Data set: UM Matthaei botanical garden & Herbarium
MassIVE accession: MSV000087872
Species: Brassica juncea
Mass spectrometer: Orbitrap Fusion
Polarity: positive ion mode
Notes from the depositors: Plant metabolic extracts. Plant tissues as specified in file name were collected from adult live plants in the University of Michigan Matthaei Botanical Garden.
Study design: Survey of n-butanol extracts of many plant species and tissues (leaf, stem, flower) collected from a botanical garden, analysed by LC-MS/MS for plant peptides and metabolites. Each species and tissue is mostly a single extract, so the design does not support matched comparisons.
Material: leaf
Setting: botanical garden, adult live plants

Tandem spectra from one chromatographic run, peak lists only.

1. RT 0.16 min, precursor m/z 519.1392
	73.0474:7
	82.9267:5
	91.0580:19
	149.0447:12
	167.0556:34
	223.0635:7
	225.0433:7
	239.0945:10
	281.0517:11
	299.0616:100
	309.7368:4
	335.2200:6
	335.2606:13
	344.9750:25
	359.0295:16
	415.0360:15
	436.1928:4

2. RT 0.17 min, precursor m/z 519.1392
	73.0476:5
	91.0579:15
	149.0445:10
	167.0556:38
	221.0836:5
	223.0641:4
	239.0948:10
	281.0528:11
	299.0617:100
	305.1598:4
	335.2417:11
	335.2853:6
	344.9763:23
	359.0278:14
	415.0363:18

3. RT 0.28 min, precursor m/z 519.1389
	73.0476:6
	91.0579:20
	149.0449:8
	167.0553:35
	221.0837:4
	224.7673:4
	225.0433:5
	239.0951:8
	281.0514:11
	299.0618:100
	335.2307:9
	335.2688:12
	344.9748:20
	359.0291:15
	415.0394:18

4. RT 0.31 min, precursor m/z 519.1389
	73.0476:9
	91.0579:17
	149.0450:10
	167.0555:38
	223.0633:5
	239.0956:6
	281.0521:12
	299.0615:100
	335.2462:11
	344.9790:18
	359.0277:14
	415.0359:12

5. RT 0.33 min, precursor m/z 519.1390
	73.0476:7
	82.9239:4
	91.0580:13
	149.0452:7
	167.0556:33
	198.2480:4
	223.0636:5
	239.0953:9
	281.0515:10
	299.0618:100
	335.2113:6
	335.2596:10
	344.9759:17
	359.0285:8
	415.0365:9

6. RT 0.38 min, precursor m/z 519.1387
	73.0475:5
	91.0579:15
	149.0450:13
	167.0555:29
	223.0634:5
	239.0952:6
	281.0509:12
	299.0614:100
	335.2521:12
	344.9778:22
	359.0272:17
	415.0355:11

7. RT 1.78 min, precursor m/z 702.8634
	90.9771:7
	158.9641:14
	226.9514:100
	294.9394:6
	362.9258:19
	430.9137:4

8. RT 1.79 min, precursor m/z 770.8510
	90.9771:6
	158.9640:13
	226.9514:100
	294.9386:5
	362.9261:26
	430.9136:11

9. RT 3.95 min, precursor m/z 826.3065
	263.0371:12
	275.9935:6
	278.0597:13
	281.0466:7
	296.0697:22
	309.1128:5
	314.0809:100
	320.0708:17
	338.0811:35
	349.0646:6
	364.0970:7
	374.0805:5
	378.0244:7
	392.0895:7
	422.1020:31
	440.1128:35
	613.0156:6

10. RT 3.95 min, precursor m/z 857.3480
	305.1060:5
	323.1170:13
	365.1268:7
	425.1479:100
	471.1538:31

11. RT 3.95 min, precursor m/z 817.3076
	149.0958:4
	189.1263:9
	207.1387:23
	242.9974:8
	266.9985:16
	279.8106:5
	285.0086:5
	321.0093:6
	329.0863:4
	334.9382:8
	334.9736:8
	347.0941:6
	351.0207:7
	369.0291:61
	413.1066:17
	413.1562:5
	431.1174:100
	431.1670:7
	449.1273:7
	491.1386:4
	670.4792:5
	746.4006:7

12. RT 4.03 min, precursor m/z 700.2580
	56.9260:4
	82.9249:6
	84.9389:6
	128.0423:5
	137.0598:12
	175.0757:10
	180.0631:6
	213.8851:5
	311.1268:13
	324.1032:12
	334.9377:17
	334.9778:11
	636.8245:6
	670.4788:7
	700.2573:100
